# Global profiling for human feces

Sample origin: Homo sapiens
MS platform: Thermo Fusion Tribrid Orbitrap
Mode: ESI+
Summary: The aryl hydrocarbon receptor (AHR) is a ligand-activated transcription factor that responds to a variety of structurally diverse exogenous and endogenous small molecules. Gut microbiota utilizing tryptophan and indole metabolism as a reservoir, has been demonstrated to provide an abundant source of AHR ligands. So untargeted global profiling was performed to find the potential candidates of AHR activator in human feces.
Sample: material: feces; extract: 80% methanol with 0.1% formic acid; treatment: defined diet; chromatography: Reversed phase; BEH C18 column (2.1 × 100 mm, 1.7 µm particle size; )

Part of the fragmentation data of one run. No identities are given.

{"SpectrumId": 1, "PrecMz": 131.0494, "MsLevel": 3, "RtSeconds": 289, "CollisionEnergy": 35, "mz": [84.3901, 103.0543], "int": [382, 999]}

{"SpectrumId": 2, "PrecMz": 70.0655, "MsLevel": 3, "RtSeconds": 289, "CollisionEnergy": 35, "mz": [50.7579, 52.6090, 56.9423, 58.7120, 59.4125, 59.4195, 60.8115, 64.7000, 65.8243, 66.5494, 66.8545, 70.0654], "int": [42, 51, 58, 45, 52, 48, 44, 47, 41, 42, 45, 999]}

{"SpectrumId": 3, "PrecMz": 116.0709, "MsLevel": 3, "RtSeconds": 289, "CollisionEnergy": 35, "mz": [51.7116, 53.8208, 54.0025, 54.7252, 56.4717, 63.0332, 63.6317, 65.2240, 67.2688, 67.7773, 68.3935, 70.8390, 71.1174, 73.4939, 77.3556, 80.5421, 89.2189, 99.4370, 104.1003], "int": [717, 799, 729, 696, 780, 815, 745, 730, 999, 767, 707, 770, 815, 868, 727, 724, 696, 770, 730]}

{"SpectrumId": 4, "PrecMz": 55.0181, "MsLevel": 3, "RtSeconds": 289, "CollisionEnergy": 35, "mz": [50.0004, 50.6010], "int": [880, 999]}

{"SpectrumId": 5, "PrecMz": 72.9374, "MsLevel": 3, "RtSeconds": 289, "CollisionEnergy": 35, "mz": [55.9348, 67.0027, 72.9374], "int": [486, 218, 999]}

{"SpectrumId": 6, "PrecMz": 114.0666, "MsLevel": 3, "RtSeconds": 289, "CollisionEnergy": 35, "mz": [50.8699, 51.0540, 51.5530, 52.6801, 54.5416, 58.4926, 62.2378, 63.7279, 63.8667, 65.0334, 67.1512, 71.7016, 73.7373, 78.1804, 80.5728, 82.2020, 88.9348, 89.1713, 92.0701, 95.6586, 108.0238], "int": [718, 651, 671, 703, 644, 664, 722, 715, 669, 667, 789, 999, 687, 751, 732, 692, 787, 951, 656, 827, 753]}

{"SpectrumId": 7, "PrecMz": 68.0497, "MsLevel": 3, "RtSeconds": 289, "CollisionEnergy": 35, "mz": [59.2315, 63.1778], "int": [999, 780]}

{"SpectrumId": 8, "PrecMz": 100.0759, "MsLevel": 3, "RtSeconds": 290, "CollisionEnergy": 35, "mz": [51.2348, 55.0541, 56.0498, 68.0855, 82.0651, 100.0757], "int": [61, 82, 434, 61, 90, 999]}

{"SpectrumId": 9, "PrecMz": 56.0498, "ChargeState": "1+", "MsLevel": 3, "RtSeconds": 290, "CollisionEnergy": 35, "mz": [53.6384, 56.0499], "int": [222, 999]}

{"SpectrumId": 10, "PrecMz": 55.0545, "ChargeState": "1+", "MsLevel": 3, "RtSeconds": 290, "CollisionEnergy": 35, "mz": [51.5719, 52.2143], "int": [667, 999]}

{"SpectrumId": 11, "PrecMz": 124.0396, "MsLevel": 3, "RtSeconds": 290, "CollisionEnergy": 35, "mz": [53.9662, 78.0341, 78.9802, 80.0497, 96.0450, 124.0395], "int": [40, 271, 37, 412, 90, 999]}

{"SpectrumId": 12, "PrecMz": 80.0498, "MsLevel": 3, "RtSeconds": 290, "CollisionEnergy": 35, "mz": [53.0388, 74.2174, 80.0497], "int": [174, 21, 999]}

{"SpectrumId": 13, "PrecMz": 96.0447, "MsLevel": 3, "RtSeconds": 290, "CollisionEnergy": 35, "mz": [61.1203, 68.0497, 70.1111, 76.2228, 78.0341, 96.0446], "int": [35, 99, 36, 34, 157, 999]}

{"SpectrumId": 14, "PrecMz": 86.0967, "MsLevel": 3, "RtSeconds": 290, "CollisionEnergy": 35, "mz": [70.0961, 79.4911, 86.0967], "int": [914, 999, 921]}

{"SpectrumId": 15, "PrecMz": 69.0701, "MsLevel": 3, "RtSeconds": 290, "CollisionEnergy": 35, "mz": [50.1888, 50.8373, 50.9772, 51.9649, 52.0246, 52.4742, 53.7275, 54.7185, 54.8035, 57.1164, 57.8498, 58.7580, 59.0119, 60.2204, 60.5309, 62.3553, 62.6674, 62.8218, 62.9570, 63.0354, 66.0404, 66.1641], "int": [727, 999, 917, 754, 743, 847, 730, 821, 726, 732, 696, 725, 740, 730, 827, 898, 810, 935, 736, 891, 698, 761]}

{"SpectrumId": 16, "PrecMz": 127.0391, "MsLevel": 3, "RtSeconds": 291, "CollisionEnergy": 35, "mz": [53.0390, 55.0181, 64.5819, 100.6016, 109.0287, 127.0388], "int": [113, 39, 27, 27, 68, 999]}

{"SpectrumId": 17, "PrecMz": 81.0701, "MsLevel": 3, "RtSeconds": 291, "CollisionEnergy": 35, "mz": [53.0391, 67.3715, 79.0548, 81.0703], "int": [946, 253, 999, 762]}

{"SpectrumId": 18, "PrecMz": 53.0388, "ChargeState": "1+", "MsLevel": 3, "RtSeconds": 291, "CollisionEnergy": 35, "mz": [51.0234, 53.0387], "int": [999, 835]}

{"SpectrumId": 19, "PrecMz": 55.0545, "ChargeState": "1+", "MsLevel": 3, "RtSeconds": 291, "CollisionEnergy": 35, "mz": [51.0793], "int": [999]}

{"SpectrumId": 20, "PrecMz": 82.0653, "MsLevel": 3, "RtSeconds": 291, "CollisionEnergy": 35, "mz": [55.0548, 57.6944, 59.9463, 69.5184], "int": [999, 306, 365, 305]}

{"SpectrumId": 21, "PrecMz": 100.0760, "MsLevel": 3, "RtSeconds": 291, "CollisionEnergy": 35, "mz": [56.0497, 91.0416, 100.0760], "int": [692, 420, 999]}

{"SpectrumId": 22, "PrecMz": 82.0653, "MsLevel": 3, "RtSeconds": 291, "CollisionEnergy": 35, "mz": [55.0546, 82.0649], "int": [999, 547]}

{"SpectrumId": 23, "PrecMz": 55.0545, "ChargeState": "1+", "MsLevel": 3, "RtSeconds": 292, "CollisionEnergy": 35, "mz": [50.7030, 51.2335, 51.7968], "int": [864, 844, 999]}

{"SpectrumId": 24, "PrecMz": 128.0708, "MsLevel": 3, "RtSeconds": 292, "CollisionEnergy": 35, "mz": [65.2671, 65.5375, 105.0369], "int": [952, 999, 975]}

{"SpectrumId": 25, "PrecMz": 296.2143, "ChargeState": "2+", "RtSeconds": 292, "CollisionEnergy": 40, "mz": [55.0545, 58.0656, 67.0546, 70.0654, 72.0810, 74.9308, 83.0496, 83.4437, 84.0814, 85.0652, 88.0760, 95.0494, 98.0967, 106.0642, 116.0710, 116.1077, 121.1015, 158.1180, 178.2782, 201.0806, 423.8734, 447.3982], "int": [412, 489, 248, 220, 999, 209, 183, 142, 351, 200, 579, 261, 811, 153, 993, 164, 198, 464, 674, 158, 172, 163]}

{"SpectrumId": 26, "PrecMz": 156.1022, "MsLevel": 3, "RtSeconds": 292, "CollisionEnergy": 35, "mz": [138.9506, 148.1788], "int": [855, 999]}

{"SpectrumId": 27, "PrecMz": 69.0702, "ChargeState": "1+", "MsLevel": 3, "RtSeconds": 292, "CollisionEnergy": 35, "mz": [55.5182, 64.5618], "int": [999, 954]}

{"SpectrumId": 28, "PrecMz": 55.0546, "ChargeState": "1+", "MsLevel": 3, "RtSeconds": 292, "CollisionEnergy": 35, "mz": [51.0231], "int": [999]}

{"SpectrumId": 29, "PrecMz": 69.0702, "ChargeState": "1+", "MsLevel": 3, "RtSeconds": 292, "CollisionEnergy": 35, "mz": [50.6959, 53.4193, 53.6437, 55.9738, 59.6633, 61.3144, 67.1098], "int": [999, 868, 844, 965, 963, 943, 899]}

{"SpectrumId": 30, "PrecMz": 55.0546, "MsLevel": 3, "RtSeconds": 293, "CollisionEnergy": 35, "mz": [52.2255], "int": [999]}

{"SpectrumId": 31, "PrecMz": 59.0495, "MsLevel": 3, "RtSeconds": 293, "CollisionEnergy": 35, "mz": [50.0901, 50.2946, 50.6348, 51.5040, 51.5909, 55.1490, 56.7140, 56.7667], "int": [859, 751, 744, 843, 999, 856, 953, 761]}

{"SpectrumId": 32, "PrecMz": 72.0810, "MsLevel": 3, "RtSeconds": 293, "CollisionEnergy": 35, "mz": [57.2391, 58.9824, 67.8150], "int": [886, 808, 999]}

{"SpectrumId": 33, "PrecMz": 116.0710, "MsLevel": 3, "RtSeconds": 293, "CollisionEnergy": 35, "mz": [53.0122, 71.5133, 99.5676], "int": [929, 925, 999]}

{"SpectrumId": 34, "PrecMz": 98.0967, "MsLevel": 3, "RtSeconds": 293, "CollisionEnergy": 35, "mz": [51.4691, 58.3397, 83.2759], "int": [917, 999, 933]}

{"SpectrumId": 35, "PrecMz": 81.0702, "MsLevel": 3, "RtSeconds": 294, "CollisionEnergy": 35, "mz": [51.6932, 53.0389, 65.0390, 79.0545, 81.0703], "int": [215, 794, 789, 994, 999]}

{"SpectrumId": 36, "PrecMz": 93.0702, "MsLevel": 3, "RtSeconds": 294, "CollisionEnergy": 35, "mz": [51.0235, 65.0387, 77.0388, 91.0540, 93.0706], "int": [180, 158, 999, 615, 180]}

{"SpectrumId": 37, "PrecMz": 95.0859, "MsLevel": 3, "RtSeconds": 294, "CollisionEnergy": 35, "mz": [55.0544, 58.1787, 58.2026, 67.0546, 71.5316, 95.0858], "int": [904, 120, 135, 999, 137, 407]}

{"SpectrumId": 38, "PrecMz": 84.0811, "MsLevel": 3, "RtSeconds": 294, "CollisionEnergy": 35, "mz": [55.0547, 56.0497, 61.0322, 67.0544, 73.6390, 82.0657, 84.0810], "int": [63, 344, 24, 22, 23, 61, 999]}

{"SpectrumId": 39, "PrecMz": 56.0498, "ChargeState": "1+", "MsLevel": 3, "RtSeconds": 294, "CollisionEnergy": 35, "mz": [51.9841, 52.9146, 53.3927, 53.4953], "int": [808, 741, 999, 825]}

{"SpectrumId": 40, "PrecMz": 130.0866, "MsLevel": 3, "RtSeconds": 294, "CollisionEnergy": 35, "mz": [78.7365, 104.8576], "int": [999, 965]}

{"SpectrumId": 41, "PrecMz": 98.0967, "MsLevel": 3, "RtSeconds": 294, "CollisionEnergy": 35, "mz": [56.2099, 60.7872, 70.0654, 98.0965], "int": [123, 118, 409, 999]}

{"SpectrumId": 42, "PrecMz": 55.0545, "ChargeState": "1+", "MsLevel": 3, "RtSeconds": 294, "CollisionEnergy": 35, "mz": [51.1676, 51.4096, 52.1152, 52.3753], "int": [819, 773, 999, 973]}

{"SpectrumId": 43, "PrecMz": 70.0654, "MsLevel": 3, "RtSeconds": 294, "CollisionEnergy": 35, "mz": [52.1286, 52.3857, 52.9124, 56.4423, 58.0196, 60.0479, 61.4273, 65.3425, 66.0061, 70.0658], "int": [469, 506, 460, 467, 509, 483, 489, 512, 501, 999]}

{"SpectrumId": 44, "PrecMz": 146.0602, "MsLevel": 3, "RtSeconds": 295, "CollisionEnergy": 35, "mz": [128.0496, 128.0713, 129.0454, 146.0601], "int": [558, 23, 10, 999]}

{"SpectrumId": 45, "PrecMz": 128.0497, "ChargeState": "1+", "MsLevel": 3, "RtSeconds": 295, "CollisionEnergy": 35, "mz": [51.0231, 75.0232, 77.0388, 91.0544, 92.0496, 95.0493, 101.0388, 102.0339, 105.0451, 119.0491, 120.0440, 128.0495], "int": [40, 144, 632, 248, 8, 160, 411, 36, 22, 282, 39, 999]}

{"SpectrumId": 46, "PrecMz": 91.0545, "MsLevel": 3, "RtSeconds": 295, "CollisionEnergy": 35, "mz": [51.0235, 57.0611, 65.0388, 75.0229, 77.0391, 85.8184, 89.0388, 91.0543], "int": [24, 13, 520, 107, 39, 15, 24, 999]}

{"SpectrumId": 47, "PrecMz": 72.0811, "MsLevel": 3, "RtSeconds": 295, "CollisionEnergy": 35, "mz": [55.0545, 56.0499, 57.0576, 65.0387, 70.0655, 72.0810], "int": [94, 135, 191, 40, 193, 999]}

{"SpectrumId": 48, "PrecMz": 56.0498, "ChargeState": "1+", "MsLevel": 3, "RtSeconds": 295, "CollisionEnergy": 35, "mz": [50.0061, 50.6827, 52.7982, 54.5009, 56.0499], "int": [311, 256, 245, 280, 999]}

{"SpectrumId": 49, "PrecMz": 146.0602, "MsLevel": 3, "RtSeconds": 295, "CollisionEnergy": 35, "mz": [77.0391, 91.0544, 117.0581, 118.0654, 128.0496, 129.0454, 146.0601], "int": [8, 66, 7, 46, 705, 10, 999]}

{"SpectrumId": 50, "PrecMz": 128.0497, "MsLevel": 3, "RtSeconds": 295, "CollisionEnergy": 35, "mz": [51.0233, 71.0210, 75.0232, 77.0388, 80.0646, 91.0545, 92.0497, 95.0494, 101.0388, 102.0344, 105.0454, 119.0493, 120.0446, 128.0496], "int": [34, 6, 110, 402, 5, 185, 5, 205, 258, 24, 33, 215, 21, 999]}

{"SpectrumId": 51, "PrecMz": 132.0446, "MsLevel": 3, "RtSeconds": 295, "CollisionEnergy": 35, "mz": [77.0389, 95.0493, 104.0496, 123.6554, 127.0773, 132.0443], "int": [199, 134, 999, 20, 22, 615]}

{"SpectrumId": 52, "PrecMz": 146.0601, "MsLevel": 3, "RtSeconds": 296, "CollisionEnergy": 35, "mz": [55.6681, 60.8767, 91.0545, 93.3195, 118.0656, 128.0496, 128.0712, 146.0601], "int": [11, 11, 25, 13, 18, 624, 23, 999]}

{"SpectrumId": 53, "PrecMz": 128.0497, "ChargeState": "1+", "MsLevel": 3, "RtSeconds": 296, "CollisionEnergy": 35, "mz": [51.0234, 56.1130, 75.0233, 77.0387, 78.7747, 91.0544, 95.0491, 101.0386, 102.0340, 105.0451, 105.0809, 119.0492, 120.0449, 128.0495], "int": [40, 16, 141, 544, 14, 228, 228, 346, 30, 26, 13, 265, 38, 999]}

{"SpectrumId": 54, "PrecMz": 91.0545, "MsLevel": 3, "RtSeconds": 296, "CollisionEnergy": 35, "mz": [51.0232, 60.7335, 62.5961, 65.0387, 75.0231, 77.0390, 85.9965, 91.0541], "int": [223, 99, 98, 495, 635, 239, 97, 999]}

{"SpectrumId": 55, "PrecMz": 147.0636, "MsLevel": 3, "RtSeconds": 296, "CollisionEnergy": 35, "mz": [50.5269, 65.7468, 106.0940, 129.0530, 147.0634], "int": [11, 11, 11, 563, 999]}

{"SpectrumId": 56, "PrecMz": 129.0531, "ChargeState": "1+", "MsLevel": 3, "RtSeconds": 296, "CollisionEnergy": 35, "mz": [51.0233, 52.0266, 54.8838, 61.2016, 75.0232, 76.0263, 77.0388, 78.0421, 83.7692, 91.0541, 92.0580, 95.0494, 96.0526, 101.0384, 102.0422, 103.0376, 106.0485, 119.0494, 120.0526, 121.0476, 129.0531], "int": [30, 22, 11, 11, 78, 105, 258, 445, 14, 59, 192, 74, 121, 71, 372, 22, 17, 44, 258, 30, 999]}

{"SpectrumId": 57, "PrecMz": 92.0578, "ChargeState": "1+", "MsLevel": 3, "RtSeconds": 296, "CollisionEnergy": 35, "mz": [50.2647, 50.9826, 65.0388, 66.0422, 75.0231, 76.0267, 78.0423, 92.0579], "int": [32, 39, 315, 359, 70, 63, 50, 999]}

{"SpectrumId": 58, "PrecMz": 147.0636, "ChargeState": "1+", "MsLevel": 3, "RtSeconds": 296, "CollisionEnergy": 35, "mz": [91.0544, 92.0572, 119.0683, 128.0495, 129.0530, 147.0634], "int": [18, 43, 30, 91, 682, 999]}

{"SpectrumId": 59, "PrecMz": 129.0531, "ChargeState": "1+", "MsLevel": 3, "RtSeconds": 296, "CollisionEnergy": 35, "mz": [51.0241, 75.0228, 76.0267, 77.0386, 77.3505, 78.0422, 81.0132, 91.0545, 92.0580, 95.0497, 96.0530, 101.0388, 102.0424, 105.7897, 106.0474, 119.0493, 120.0525, 121.0488, 129.0532], "int": [27, 53, 71, 195, 24, 295, 22, 83, 166, 135, 185, 60, 223, 22, 30, 53, 180, 28, 999]}

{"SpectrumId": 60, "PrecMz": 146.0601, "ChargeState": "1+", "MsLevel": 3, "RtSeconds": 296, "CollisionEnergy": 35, "mz": [53.7620, 77.5973, 89.3729, 91.0541, 128.0494, 129.0526, 133.4281, 146.0599], "int": [72, 65, 72, 99, 684, 811, 82, 999]}
